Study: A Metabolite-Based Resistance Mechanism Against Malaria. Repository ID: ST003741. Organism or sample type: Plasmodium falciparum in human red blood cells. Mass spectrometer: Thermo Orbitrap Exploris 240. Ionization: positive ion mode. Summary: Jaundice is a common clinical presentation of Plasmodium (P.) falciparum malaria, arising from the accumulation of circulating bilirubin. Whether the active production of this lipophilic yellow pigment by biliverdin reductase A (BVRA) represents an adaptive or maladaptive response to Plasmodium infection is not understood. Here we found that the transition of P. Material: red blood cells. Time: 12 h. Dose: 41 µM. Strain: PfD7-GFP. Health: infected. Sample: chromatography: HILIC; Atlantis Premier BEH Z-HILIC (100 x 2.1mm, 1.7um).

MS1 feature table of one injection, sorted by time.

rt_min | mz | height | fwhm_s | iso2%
1.41 | 283.175 | 1.9e5 | 10 | -
1.41 | 328.232 | 1.5e5 | 8 | -
1.41 | 170.117 | 1.2e5 | 3 | -
1.43 | 167.154 | 4.3e5 | 4 | -
1.43 | 654.131 | 3.7e5 | 4 | 30
1.43 | 210.110 | 3.7e5 | 6 | -
1.43 | 361.139 | 3.6e5 | 3 | -
1.43 | 261.130 | 3.1e5 | 4 | -
1.43 | 333.144 | 3.1e5 | 6 | -
1.43 | 619.162 | 3.1e5 | 5 | -
1.43 | 188.128 | 2.8e5 | 4 | -
1.43 | 277.104 | 2.6e5 | 5 | -
1.43 | 315.133 | 1.9e5 | 7 | -
1.43 | 386.326 | 1.8e5 | 4 | -
1.43 | 214.253 | 1.6e5 | 6 | -
1.43 | 242.102 | 9.6e4 | 6 | -
1.43 | 328.213 | 7.8e4 | 5 | -
1.43 | 269.258 | 6.4e4 | 4 | -
1.43 | 370.294 | 6.2e4 | 6 | -
1.43 | 181.170 | 6.1e4 | 6 | -
1.43 | 296.206 | 5.8e4 | 4 | -
1.43 | 157.170 | 5.6e4 | 5 | -
1.44 | 360.362 | 1.0e5 | 34 | -
1.44 | 200.237 | 6.6e4 | 5 | -
1.46 | 217.104 | 2.7e5 | 5 | -
1.46 | 212.149 | 2.5e5 | 5 | -
1.46 | 177.112 | 6.1e4 | 6 | -
1.46 | 692.105 | 6.0e4 | 4 | -
1.48 | 233.078 | 2.9e5 | 5 | -
1.48 | 284.187 | 2.7e5 | 3 | -
1.48 | 241.183 | 2.5e5 | 5 | -
1.48 | 674.133 | 1.1e5 | 4 | -
1.48 | 89.059 | 9.8e4 | 6 | -
1.48 | 133.086 | 7.7e4 | 6 | -
1.48 | 698.213 | 7.2e4 | 5 | -
1.48 | 283.191 | 6.5e4 | 4 | -
1.49 | 79.019 | 5.6e5 | 9 | -
1.49 | 482.404 | 1.6e5 | 229 | -
1.49 | 309.227 | 1.0e5 | 159 | -
1.49 | 182.190 | 9.5e4 | 9 | -
